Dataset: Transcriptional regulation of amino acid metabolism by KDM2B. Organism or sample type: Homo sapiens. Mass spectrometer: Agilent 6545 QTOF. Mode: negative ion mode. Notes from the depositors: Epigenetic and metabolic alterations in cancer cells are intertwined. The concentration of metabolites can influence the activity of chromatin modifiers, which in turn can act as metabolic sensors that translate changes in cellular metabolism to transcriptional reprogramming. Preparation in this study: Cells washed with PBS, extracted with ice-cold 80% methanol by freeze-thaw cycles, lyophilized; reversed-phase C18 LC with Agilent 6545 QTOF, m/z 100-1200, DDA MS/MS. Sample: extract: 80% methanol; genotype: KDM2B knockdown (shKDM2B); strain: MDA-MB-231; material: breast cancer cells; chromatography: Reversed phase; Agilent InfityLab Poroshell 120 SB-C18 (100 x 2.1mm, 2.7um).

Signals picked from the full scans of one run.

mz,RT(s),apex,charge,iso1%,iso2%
641.0457,795,5.2e4,-,-,-
271.1915,796,8.2e4,-,-,-
298.9940,796,6.4e4,-,-,-
615.0096,796,3.8e4,-,-,-
268.9854,797,6.1e4,-,-,-
333.0774,798,3.1e5,-,-,-
393.0632,798,1.8e5,1,19,-
264.9906,798,1.6e5,-,-,-
603.0490,798,3.7e4,-,-,-
457.0308,798,9.6e4,-,-,-
495.0100,798,8.3e4,-,-,-
467.0146,799,1.6e5,-,-,-
439.0022,800,1.2e5,-,-,-
377.0039,800,9.2e4,-,-,-
311.0129,800,4.7e4,-,-,-
506.0148,800,4.4e4,-,-,-
354.9999,800,1.6e5,-,-,-
485.0052,800,1.0e5,-,-,-
285.2071,800,1.0e5,-,-,-
595.0221,800,9.1e4,-,-,-
527.0143,800,7.4e4,-,-,-
525.0198,800,7.1e4,-,-,-
283.0010,800,6.0e4,-,-,-
198.9359,800,3.8e4,-,-,-
473.0043,801,2.6e5,-,-,-
497.0245,801,1.5e5,-,-,-
323.0138,801,1.3e5,-,-,-
485.0255,801,1.1e5,-,-,-
461.0065,801,8.4e4,-,-,-
394.0935,801,6.4e4,-,-,-
308.0503,801,3.6e4,-,-,-
348.0874,802,2.0e5,-,-,-
301.1663,802,1.6e5,1,19,-
375.0068,802,1.1e5,-,-,-
395.0149,802,9.6e4,-,-,-
488.0233,802,5.4e4,-,-,-
607.0241,802,5.3e4,-,-,-
287.1863,802,4.6e4,-,-,-
605.0262,802,4.2e4,-,-,-
187.1332,802,1.8e5,-,-,-
